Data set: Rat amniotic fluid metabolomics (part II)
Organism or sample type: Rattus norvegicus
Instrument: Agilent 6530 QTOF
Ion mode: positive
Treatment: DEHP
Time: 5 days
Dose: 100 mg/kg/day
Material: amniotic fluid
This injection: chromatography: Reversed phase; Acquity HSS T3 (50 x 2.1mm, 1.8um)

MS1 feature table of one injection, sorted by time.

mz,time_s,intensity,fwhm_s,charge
874.699,1738,2.6e3,39,-
924.715,1739,3.9e3,43,-
873.695,1739,3.7e3,39,-
128.979,1739,2.2e3,12,-
694.563,1740,1.9e3,51,-
86.960,1741,1.9e3,77,-
185.110,1742,4.0e3,6,-
295.192,1742,2.7e3,4,-
309.209,1744,3.0e3,24,-
158.996,1745,2.9e3,79,-
117.956,1745,2.6e3,7,-
295.196,1745,3.2e3,17,-
395.223,1745,1.9e3,41,-
147.952,1746,2.9e3,5,-
323.230,1746,2.0e3,4,-
144.979,1747,4.1e3,79,-
128.983,1751,2.1e3,5,-
128.982,1752,2.2e3,12,-
127.981,1754,5.9e3,43,-
158.014,1754,3.9e3,5,-
143.030,1755,3.4e3,26,-
650.643,1755,3.2e3,10,1
344.801,1756,3.3e3,10,2
188.918,1758,8.0e3,274,-
147.955,1758,3.2e3,14,-
117.956,1759,2.9e3,36,-
305.008,1759,2.1e3,4,-
336.223,1760,2.9e3,78,-
309.207,1762,3.2e3,10,-
128.979,1762,2.1e3,8,-
167.065,1763,5.9e3,42,-
182.972,1763,3.2e3,31,-
144.065,1763,2.4e3,8,-
853.720,1763,2.9e3,3,-
169.081,1765,2.5e3,3,-
323.225,1766,2.3e3,8,-
336.224,1766,3.0e3,10,-
127.968,1768,7.0e3,8,-
169.077,1768,2.1e3,4,-
309.211,1769,2.8e3,5,-
146.957,1769,2.2e3,20,-
214.982,1769,2.0e3,7,-
295.193,1770,2.9e3,4,-
672.599,1770,2.2e3,8,-
880.747,1770,2.0e3,24,-
698.638,1771,2.7e3,13,-
214.985,1771,1.9e3,8,-
144.065,1773,2.4e3,17,-
128.978,1773,2.1e3,4,-
127.981,1775,5.8e3,8,-
127.956,1775,7.3e3,13,-
229.945,1775,3.1e3,8,-
305.254,1775,1.9e3,25,-
169.082,1777,2.5e3,12,-
157.083,1777,2.4e3,96,-
239.149,1777,1.9e3,16,-
309.208,1779,3.1e3,9,-
143.030,1780,3.5e3,36,-
323.227,1781,2.1e3,3,-
144.981,1783,3.8e3,11,-
133.972,1783,1.9e3,4,-
167.065,1784,5.6e3,5,-
305.019,1785,2.2e3,6,-
191.022,1787,2.2e3,106,-
127.981,1789,6.0e3,5,-
272.950,1790,2.5e3,8,-
927.741,1791,3.5e3,26,-
305.017,1793,2.3e3,5,-
239.151,1793,1.9e3,5,-
647.558,1794,2.6e3,11,1
323.227,1795,2.2e3,12,-
